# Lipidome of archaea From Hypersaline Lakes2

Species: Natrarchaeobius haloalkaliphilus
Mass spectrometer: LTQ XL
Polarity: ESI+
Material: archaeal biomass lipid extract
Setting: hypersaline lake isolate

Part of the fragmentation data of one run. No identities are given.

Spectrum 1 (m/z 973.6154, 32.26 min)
**moderate** 221.259,293.291,310.214,327.392,381.356,399.475,443.311,469.557,471.207,513.434,529.341,573.534,574.491,575.606,617.449,635.351,661.562,705.506,735.908,753.897,779.472,797.632,841.821,867.520,886.465
**intense** 265.275,309.283,339.330,353.250,383.370,397.366,441.260,485.291,723.552,885.540,929.708

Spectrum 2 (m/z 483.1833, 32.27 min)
**faint** 117.107,295.933,311.283,318.347,320.324,331.272,353.338,358.311,385.255,430.325,432.525,438.861,460.444,465.365,476.492
**moderate** 133.092,177.136,199.179,207.813,221.254,229.824,251.836,265.263,273.711,313.345,319.702,341.793,357.242,363.652,371.972,385.948,459.462,461.121
**intense** 370.891,384.334,474.490

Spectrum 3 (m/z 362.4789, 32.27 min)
**faint** 124.013,134.097,155.051,195.174,222.148,265.795,296.735,309.157,309.964,318.262,318.908,319.898
**moderate** 133.110,243.201,265.109,340.682
**intense** 221.259

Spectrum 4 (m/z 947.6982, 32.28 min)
**faint** 263.273,310.260,355.195,358.270,401.117,507.519,573.221,577.410,639.481,662.518,684.778,705.589,728.531
**moderate** 221.192,265.235,397.334,399.383,441.428,485.304,529.442,595.705,617.464,621.406,635.454,724.529,727.597,815.552,859.664,903.668,904.589,929.446
**intense** 309.258,313.235,353.261,357.356,723.486

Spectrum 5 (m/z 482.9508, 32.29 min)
**faint** 177.089,265.821,287.220,309.170,318.216,319.192,320.005,333.154,353.191,358.324,364.356,371.894,375.347,386.004,397.082,415.382,419.400,430.196,439.108,441.316,459.337,460.505,461.172,474.992,476.422
**moderate** 251.755,265.192,273.763,313.341,341.826,357.362,474.335
**intense** 362.405,370.956

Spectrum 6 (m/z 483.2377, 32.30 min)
**faint** 287.117,287.946,295.734,297.911,318.159,331.140,353.249,358.378,371.968,385.362,386.034,397.476,430.128,438.808,439.530,461.493,465.428,472.670,475.820,476.529
**moderate** 133.147,177.195,207.797,243.271,265.265,273.837,309.293,313.282,319.889,341.848,357.328,459.400,460.809
**intense** 370.971,384.353,474.510

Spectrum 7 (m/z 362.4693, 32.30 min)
**faint** 124.168,155.201,175.207,195.194,207.119,222.271,239.227,243.845,244.874,265.785,286.143,287.337,309.299,338.838,340.262,340.921,353.388
**moderate** 133.100,177.176,243.164,265.100,318.319
**intense** 221.258

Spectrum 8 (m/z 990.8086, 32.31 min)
**faint** 219.242,221.255,265.283,267.224,309.227,337.284,339.276,353.333,383.352,397.320,398.262,427.168,441.407,485.432,515.331,529.355,573.400,617.604,661.345,691.472,723.503,724.605,735.364,867.650,885.631,886.694,929.543,930.698,988.885
**moderate** 971.667,973.036
**intense** 973.718,974.734

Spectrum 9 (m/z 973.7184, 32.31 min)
**faint** 823.187
**moderate** 265.177,283.354,307.173,337.395,381.439,397.373,399.443,441.380,443.456,485.377,486.414,513.687,529.344,603.347,617.394,621.385,647.587,661.373,665.578,691.426,709.705,724.592,753.640,797.715,841.843,885.675,886.838,930.482
**intense** 309.296,339.351,353.289,383.260,573.436,723.471,929.595

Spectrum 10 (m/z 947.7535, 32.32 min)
**moderate** 221.214,223.283,266.150,267.244,311.298,355.248,358.321,401.219,441.340,533.388,573.319,577.578,595.435,617.336,635.506,639.617,661.636,665.218,683.634,724.479,727.617,797.475,815.552,860.709,929.727
**intense** 265.230,309.364,313.321,353.298,357.299,397.336,485.328,529.416,723.500,859.729,903.718

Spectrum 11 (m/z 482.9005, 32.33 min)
**faint** 155.125,208.263,221.798,265.868,274.302,295.708,309.299,313.314,314.352,318.118,319.963,353.293,364.060,371.865,375.395,385.700,392.331,415.359,432.404,439.067,460.806,461.467
**moderate** 133.105,177.112,221.194,229.764,243.292,251.855,265.174,341.950,357.319,362.970,459.340,474.535
**intense** 362.254,370.903

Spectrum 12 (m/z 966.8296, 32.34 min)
**faint** 221.259,265.207,309.226,313.374,353.339,357.297,358.326,397.370,441.251,485.415,529.313,530.352,573.357,617.417,661.426,723.470,724.423,859.665,903.669,950.705
**moderate** 949.728
**intense** 947.745,948.690
